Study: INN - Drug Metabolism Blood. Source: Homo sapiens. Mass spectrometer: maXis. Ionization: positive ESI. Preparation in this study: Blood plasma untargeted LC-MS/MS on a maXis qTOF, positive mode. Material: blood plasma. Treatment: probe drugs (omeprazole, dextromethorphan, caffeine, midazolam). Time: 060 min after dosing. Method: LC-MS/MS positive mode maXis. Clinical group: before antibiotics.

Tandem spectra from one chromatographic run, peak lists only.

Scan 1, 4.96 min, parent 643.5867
m/z (Th)	RA (%)
121.0151	15
123.0109	9
137.0118	9
138.0010	8
153.0046	14
168.0090	6
171.0161	20
173.0108	5
173.1329	5
179.0600	5
239.0371	6
334.1393	6
335.2109	5
337.2354	5
339.2377	6
345.2277	6
347.1890	5
372.2815	6
389.2828	10
391.2363	6
391.3040	41
392.3098	18
393.2888	5
401.2603	6
407.3010	6
408.2979	9
408.3281	7
417.3053	6
418.3201	5
470.1657	5
474.2396	7
601.4859	9
606.3276	6
607.3969	8
641.3615	14
643.5865	100

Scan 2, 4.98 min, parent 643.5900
m/z (Th)	RA (%)
116.0742	4
118.9961	4
121.0134	10
137.0095	9
153.0063	8
171.0143	10
232.1246	6
237.2648	4
259.7523	4
305.2131	4
319.1936	4
333.1973	4
345.7188	4
355.1363	4
367.2613	8
373.2984	7
389.2889	5
391.3033	22
392.3067	11
407.3020	8
430.3396	3
432.3416	4
461.2744	4
466.2982	4
525.1935	4
531.4400	6
537.2969	3
555.4561	3
581.3422	3
587.3817	4
605.3865	4
625.5745	4
640.3651	6
640.5658	5
641.3921	18
643.5923	100

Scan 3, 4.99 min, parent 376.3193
m/z (Th)	RA (%)
76.0379	8
130.0768	7
150.0616	9
173.1335	8
178.1183	6
179.0851	7
196.7801	5
203.1373	9
221.1513	5
229.1007	9
259.2055	5
277.2243	6
306.1409	12
309.2313	5
315.2601	5
319.2035	6
332.3066	5
338.3153	6
343.2145	5
348.2593	9
354.2794	8
357.2457	9
359.2499	9
374.3044	12
376.3234	100

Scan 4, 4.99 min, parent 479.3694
m/z (Th)	RA (%)
80.9489	6
93.0735	8
123.1150	7
141.1270	7
151.0788	8
169.0828	8
203.0624	7
223.0922	7
263.1807	7
278.2061	7
278.2566	10
287.1930	8
305.1874	7
306.2536	7
322.2722	9
337.2274	16
345.2439	10
348.2311	8
367.2779	7
367.8557	7
394.1466	7
395.2440	7
412.2463	9
419.3427	9
423.3744	10
426.2866	8
427.3174	11
443.3146	10
444.1551	10
448.3438	9
463.3376	11
476.3528	11
477.2932	10
477.3415	30
477.3516	32
479.3708	100

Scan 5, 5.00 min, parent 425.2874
m/z (Th)	RA (%)
99.0815	2
113.0858	2
167.1430	2
169.0298	5
171.0589	3
180.1820	3
199.1113	2
208.9197	2
223.1718	2
261.0477	2
294.0348	3
303.3000	2
313.2324	2
329.1716	3
335.3356	4
363.3287	5
364.3506	5
365.1926	3
366.1977	3
367.2727	2
369.1992	2
373.1630	3
373.3002	4
374.3260	2
385.1861	3
387.2908	4
389.3413	3
391.2890	3
391.3296	7
392.3231	4
405.3322	3
408.2569	3
409.3138	6
412.8326	5
423.3099	11
425.2847	100

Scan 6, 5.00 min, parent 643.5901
m/z (Th)	RA (%)
121.0152	15
136.0520	5
137.0087	15
139.0352	5
153.0002	7
154.0063	5
171.0115	7
194.0277	6
234.9184	7
247.1551	6
259.2058	7
269.1096	5
290.1781	5
299.1393	18
302.6725	5
310.1150	7
325.2106	7
345.2343	5
372.8899	8
373.2978	12
374.3008	6
375.2914	6
389.2775	7
391.3102	36
407.3049	12
470.3772	6
475.4121	6
494.2884	7
504.9302	5
555.2511	5
577.3637	5
606.7595	5
611.3218	5
641.3210	5
641.4241	10
643.5925	100

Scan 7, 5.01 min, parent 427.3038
m/z (Th)	RA (%)
82.9470	3
113.0911	4
120.9766	3
125.0958	3
129.0531	4
145.0955	4
165.0917	4
165.1290	4
169.0363	3
172.9898	3
181.1597	3
185.1317	4
223.1993	4
234.1367	4
241.1934	3
265.2518	3
274.2173	3
311.2909	6
345.9761	3
363.3441	3
364.3290	4
367.9509	3
374.3124	3
375.3313	6
391.3192	4
404.3051	6
407.2401	5
407.3111	4
409.2865	4
409.3323	8
417.2694	3
425.1726	4
425.2812	36
425.3188	12
425.3566	5
427.3030	100

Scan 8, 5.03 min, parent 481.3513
m/z (Th)	RA (%)
121.1010	2
139.0359	2
140.0672	3
171.0954	3
189.1232	2
193.1239	2
259.2400	2
281.2453	4
288.1335	2
295.2269	2
295.2615	2
307.2655	2
322.2466	2
331.2597	2
335.2666	2
338.0805	2
339.2510	30
340.2552	10
341.1923	2
348.3127	2
359.3033	2
361.2151	2
377.3434	2
423.3548	4
442.3793	2
443.3106	4
447.3456	3
447.3893	2
449.3647	2
454.2934	2
463.2442	2
466.3565	2
467.3953	2
478.3593	3
479.3715	21
481.3532	100

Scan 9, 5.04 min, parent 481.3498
m/z (Th)	RA (%)
95.0903	1
109.1014	3
127.0723	1
140.0689	2
145.1004	1
153.1274	1
159.1236	1
161.0993	1
173.0963	2
261.1417	1
277.2192	3
277.2645	1
287.1287	2
293.2145	1
301.2338	1
311.2617	1
316.7200	2
320.2289	1
338.2449	2
339.2466	7
340.2521	3
393.1819	1
393.3149	2
405.3279	2
417.2291	1
419.3426	1
423.3446	3
431.3581	2
447.3491	3
448.3672	1
449.2622	1
465.3571	3
478.3463	2
479.2641	2
479.3699	19
481.3497	100

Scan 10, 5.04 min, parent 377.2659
m/z (Th)	RA (%)
107.0558	4
145.0407	3
155.1868	3
219.2088	3
227.1794	2
233.2321	3
249.1669	3
276.2474	3
284.0965	3
291.2209	3
293.1747	3
313.2540	2
313.2877	3
317.1685	2
318.1797	6
319.2624	3
329.7003	4
331.3046	3
335.1891	4
337.3055	2
339.2750	3
342.3167	2
347.1035	3
348.9696	2
357.2704	2
375.2836	6
377.2671	100

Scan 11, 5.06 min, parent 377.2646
m/z (Th)	RA (%)
81.0731	6
119.0437	7
135.0800	8
139.0879	7
157.1242	7
166.0822	9
179.1064	6
182.0849	7
205.0378	8
229.1610	10
231.2145	6
268.1793	6
283.2681	7
291.2323	19
308.2296	7
315.2371	7
317.1830	6
335.1804	6
342.2601	5
343.2182	7
343.7599	8
353.7399	6
357.3028	12
359.1869	9
363.3160	4
373.6941	4
375.3030	41
377.2676	100

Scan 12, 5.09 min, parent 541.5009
m/z (Th)	RA (%)
89.0620	2
97.1036	5
151.0364	2
154.9735	2
171.0844	3
191.0058	2
230.1976	2
243.2152	2
249.1757	2
273.1853	2
289.2219	4
290.2249	3
295.2871	3
304.1499	2
313.2899	4
318.2281	2
347.2997	2
353.1602	3
366.7682	2
371.2211	2
379.3260	2
395.2985	2
397.2884	2
421.3262	2
442.7782	2
469.3571	2
470.4223	3
485.1148	2
487.3314	2
521.4130	2
522.4089	2
523.4915	3
524.4984	4
539.3046	3
539.3787	4
541.5005	100

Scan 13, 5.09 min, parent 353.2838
m/z (Th)	RA (%)
75.0279	26
77.0074	19
85.1015	5
95.0175	8
97.0498	5
99.0642	20
101.0430	6
111.0644	4
113.0799	15
117.0754	19
121.0664	9
123.1230	4
125.1315	5
127.0930	4
129.0713	6
131.0884	16
141.1104	4
145.1045	7
147.0857	17
223.1703	6
225.2083	4
247.2106	4
267.1595	5
277.2263	3
295.2792	7
311.2748	6
313.2944	42
314.2886	16
329.2904	5
330.3325	5
331.3041	100
332.3074	19
335.2956	17
349.3164	5
351.2645	5
353.2863	7

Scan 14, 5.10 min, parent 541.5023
m/z (Th)	RA (%)
111.0599	3
123.1201	3
140.0698	3
164.9969	2
185.1341	4
237.2287	3
256.2779	2
263.2024	2
271.1626	2
271.2078	3
281.2320	2
284.2926	3
289.2206	7
295.2778	3
300.1546	2
307.2306	3
312.3009	2
313.2944	4
328.2633	2
339.2311	3
361.2826	3
368.2626	3
387.3239	2
425.3674	2
461.3872	2
464.1709	2
487.4121	3
488.1181	3
507.3127	5
509.3084	3
523.4066	2
523.4886	7
523.9102	3
524.4940	4
539.3827	12
541.5013	100

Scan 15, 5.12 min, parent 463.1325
m/z (Th)	RA (%)
75.0452	11
120.0880	12
147.1140	12
161.1284	11
167.0560	14
183.0971	19
183.1357	14
191.1806	14
203.1444	12
223.0673	75
224.0683	15
225.0480	13
245.1502	16
275.0812	10
279.2331	29
281.0516	17
291.2436	10
297.0839	26
299.0637	100
300.0653	14
301.2170	13
315.2322	14
355.0555	11
356.0731	13
371.1055	14
372.1064	13
389.3419	20
401.3259	11
403.3671	25
411.3255	12
413.3446	17
427.3225	18
429.3332	21
431.3532	30
447.3395	26
461.3228	66

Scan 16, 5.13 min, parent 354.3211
m/z (Th)	RA (%)
75.0259	4
77.0078	11
85.1043	4
89.0437	4
93.0389	3
95.0153	6
97.1019	3
99.0643	8
103.0577	3
113.0784	8
115.0779	3
117.0762	13
125.0812	3
127.0971	5
129.0755	3
131.0886	18
145.1077	5
147.0847	14
149.0982	5
167.1099	3
167.1782	3
245.2218	3
251.2746	4
267.2516	4
277.2504	3
295.2847	12
296.2793	4
297.2848	3
313.2930	30
314.2939	7
330.2851	3
331.3016	100
332.3055	28
336.3033	3
349.3128	14
354.3195	36

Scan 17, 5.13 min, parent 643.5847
m/z (Th)	RA (%)
118.9964	3
121.0140	12
137.0083	5
153.0029	18
171.0140	9
173.0221	4
179.1815	4
193.1577	3
241.0722	5
263.1234	4
267.1461	4
284.2638	3
356.2812	4
365.3059	4
367.3529	4
373.2944	4
391.3041	36
392.3076	21
393.2917	3
407.2931	8
415.3270	4
429.2097	3
430.3770	5
466.7644	4
480.2564	5
489.3653	4
577.3350	5
587.3925	4
603.3684	4
605.3773	5
611.4224	4
638.6154	4
640.3851	3
640.5789	6
641.3986	3
643.5840	100

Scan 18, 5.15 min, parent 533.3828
m/z (Th)	RA (%)
99.0802	6
129.0560	6
136.0488	6
138.0646	6
163.1540	5
205.0427	5
215.1308	5
215.1846	5
233.1114	5
237.1887	7
245.2226	6
247.2153	5
269.1916	5
279.2291	8
281.1355	7
291.2357	6
292.2368	8
303.2345	5
313.3036	6
334.1328	5
337.2324	5
339.2539	7
345.2723	6
389.3341	7
403.2875	10
418.1956	6
484.3908	5
489.3898	7
497.3288	6
516.3528	6
517.3923	5
519.4106	13
530.3435	9
531.2566	8
531.3616	90
533.3776	100

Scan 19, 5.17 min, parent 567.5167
m/z (Th)	RA (%)
103.8997	4
123.1223	4
136.0462	3
139.1122	4
220.2183	4
221.2356	3
237.2225	5
249.1834	3
281.2337	3
282.2785	10
288.2670	3
299.3065	8
309.3241	3
309.3625	3
310.3149	14
317.2375	5
323.1146	5
333.3076	4
341.2418	4
352.8904	3
369.1968	3
387.3547	4
453.3147	3
531.4340	7
533.3223	4
533.4603	6
535.3346	4
548.3239	4
548.8304	3
549.4960	10
551.4722	4
560.6637	4
565.3196	7
565.4131	11
565.5694	13
567.5147	100

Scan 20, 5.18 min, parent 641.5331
m/z (Th)	RA (%)
119.0029	10
121.0144	24
137.0095	24
147.0835	7
147.1194	10
155.0192	15
163.1505	10
167.0871	7
173.1379	11
175.1521	7
181.1008	7
185.1313	13
215.1797	14
216.1840	6
223.1458	10
229.1951	7
269.2263	11
293.2248	14
294.2381	6
311.2361	17
313.2747	9
313.2893	10
361.2694	7
385.3221	9
391.3078	80
392.3111	7
393.3036	12
407.2972	35
534.3022	7
550.4860	7
603.2404	6
623.5102	9
624.5328	18
639.3143	7
639.6159	9
641.5317	100

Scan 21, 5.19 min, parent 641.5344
m/z (Th)	RA (%)
95.0863	15
113.0788	16
121.0151	42
122.0134	22
124.0800	13
137.0081	50
153.0027	53
154.0055	24
171.0140	26
173.1320	23
176.1550	17
227.1690	25
269.1886	13
283.2424	16
293.2286	26
294.2236	17
296.1119	14
353.2653	21
361.2567	19
371.2332	16
373.2976	32
374.2980	16
383.1512	13
389.2877	30
391.3061	100
392.3159	29
393.3075	17
407.3015	79
408.2993	14
409.3120	13
435.3316	14
623.4592	15
625.5557	14
627.3272	15
639.5543	25
641.5331	62

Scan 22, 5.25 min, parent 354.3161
m/z (Th)	RA (%)
75.0284	12
76.0280	3
77.0073	19
85.0479	3
86.1082	3
89.0451	6
95.0190	5
99.0637	13
101.0453	2
102.0645	2
111.1202	6
113.0792	15
117.0731	16
121.0681	3
125.0634	2
127.0933	3
131.0898	21
132.0919	4
147.0840	15
149.0816	2
159.1198	3
169.1413	4
219.1736	2
245.2309	2
261.2165	3
295.2825	23
313.2932	40
314.3018	7
314.8055	3
315.2907	5
331.3030	100
332.3050	28
345.3131	3
349.3093	9
350.3143	4
354.3181	50

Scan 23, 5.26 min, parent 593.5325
m/z (Th)	RA (%)
95.0861	1
137.1322	1
140.0680	3
147.1189	3
173.1298	1
179.1786	2
215.1423	2
219.2163	1
243.1871	1
245.2281	7
261.2235	2
263.2397	3
271.1783	2
277.2404	2
279.2339	10
280.2406	2
297.2395	1
317.2488	2
323.2380	5
341.2568	4
380.3069	1
557.4517	3
558.3885	2
559.4729	2
573.4539	2
573.5103	2
575.5213	27
576.5234	10
577.4819	2
577.5310	5
590.4457	6
590.5566	2
591.3389	3
591.3954	5
591.4650	11
593.5319	100

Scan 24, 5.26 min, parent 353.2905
m/z (Th)	RA (%)
75.0286	8
77.0049	15
81.0682	4
85.1026	6
93.0381	5
97.0531	3
99.0630	16
101.0405	4
103.0575	4
113.0795	11
113.1322	4
117.0733	14
121.0709	11
125.0908	3
129.0732	12
131.0909	13
135.0837	4
143.1099	4
147.0816	10
149.1000	10
153.1663	4
155.1464	4
219.1839	4
285.2722	5
289.2971	4
295.2811	11
303.2704	4
313.2909	65
314.2866	8
315.3110	4
331.2558	6
331.3036	100
332.3074	16
349.3188	13
350.3148	11
351.2915	5

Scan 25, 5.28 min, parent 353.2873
m/z (Th)	RA (%)
75.0273	6
77.0055	9
79.0268	3
82.0752	3
83.0867	4
89.0439	3
95.0176	6
95.0845	3
101.0475	7
109.1025	4
111.1201	2
113.0790	6
117.0725	12
121.0658	4
127.0976	3
129.0736	5
131.0894	12
135.0819	5
145.1067	7
147.0864	5
168.8844	2
207.2039	2
251.2754	4
275.2376	2
295.2811	8
305.3248	2
313.2942	18
314.2922	7
329.2893	3
331.3043	100
332.3052	12
333.3072	4
349.3117	8
350.3086	3

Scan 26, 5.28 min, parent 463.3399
m/z (Th)	RA (%)
111.1175	2
133.1030	3
153.1335	3
183.0987	68
191.1072	3
209.1144	5
211.1296	4
233.1540	3
237.1496	3
239.1626	16
240.1635	4
247.1677	12
275.1963	11
276.1999	3
293.2061	4
295.2259	10
297.2087	3
301.2111	4
303.2274	25
304.2247	5
319.2015	3
319.2264	2
389.3409	3
401.3420	4
411.3215	6
429.3320	4
429.3743	3
431.3470	11
444.3589	2
445.3322	2
447.3419	4
460.3482	9
461.2348	3
461.3256	24
461.3602	30
463.3392	100

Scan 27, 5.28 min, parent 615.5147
m/z (Th)	RA (%)
107.0850	2
151.1426	3
205.2035	2
208.0287	2
263.2382	5
279.2309	7
280.2348	2
281.2488	5
282.2520	2
297.0905	2
297.2456	4
299.2613	8
329.1548	2
334.1644	5
335.1672	6
336.1725	3
337.1683	8
337.2079	2
337.2356	2
373.3296	2
374.1768	2
405.3750	2
457.3232	2
540.0114	2
548.3066	2
548.4737	2
577.3371	3
581.4374	2
583.3904	2
595.4317	3
597.4496	12
598.4526	2
601.3961	2
612.4375	9
613.4439	47
615.5150	100

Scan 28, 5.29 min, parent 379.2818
m/z (Th)	RA (%)
111.0809	1
120.0169	1
127.0314	1
145.0434	1
177.0208	1
198.0642	1
251.0291	1
251.1804	1
277.2106	1
321.2031	1
333.1276	1
333.3138	1
335.3589	1
336.1604	1
337.1625	1
337.2249	1
340.1605	1
342.1010	1
347.3239	1
353.1770	1
361.2202	1
361.2722	1
363.3164	1
365.2973	1
366.7701	1
376.3244	2
377.2030	1
377.3215	27
379.2817	100

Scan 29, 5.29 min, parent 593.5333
m/z (Th)	RA (%)
130.9020	2
135.1100	2
149.1358	3
159.0851	4
172.1089	3
177.1146	2
187.1447	3
195.1040	2
245.2259	7
263.2315	2
277.2155	4
279.2315	10
280.2389	4
297.2429	2
313.2916	2
323.2403	3
341.2529	4
373.1946	2
403.3632	3
512.2955	2
537.4327	2
540.4526	2
555.3857	2
556.4474	3
557.4568	3
573.4465	3
575.4661	4
575.5256	21
576.5284	10
577.5230	7
590.4440	12
590.5612	4
591.3396	4
591.3922	3
591.4609	21
593.5315	100

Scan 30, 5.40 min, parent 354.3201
m/z (Th)	RA (%)
75.0279	5
77.0075	12
95.0176	4
99.0645	5
113.0811	7
117.0736	10
131.0905	16
132.0894	3
147.0843	9
267.2477	2
295.2805	9
296.2780	2
313.2926	21
314.2977	8
331.3030	100
332.3031	16
349.3115	9
350.3202	3
354.3204	43
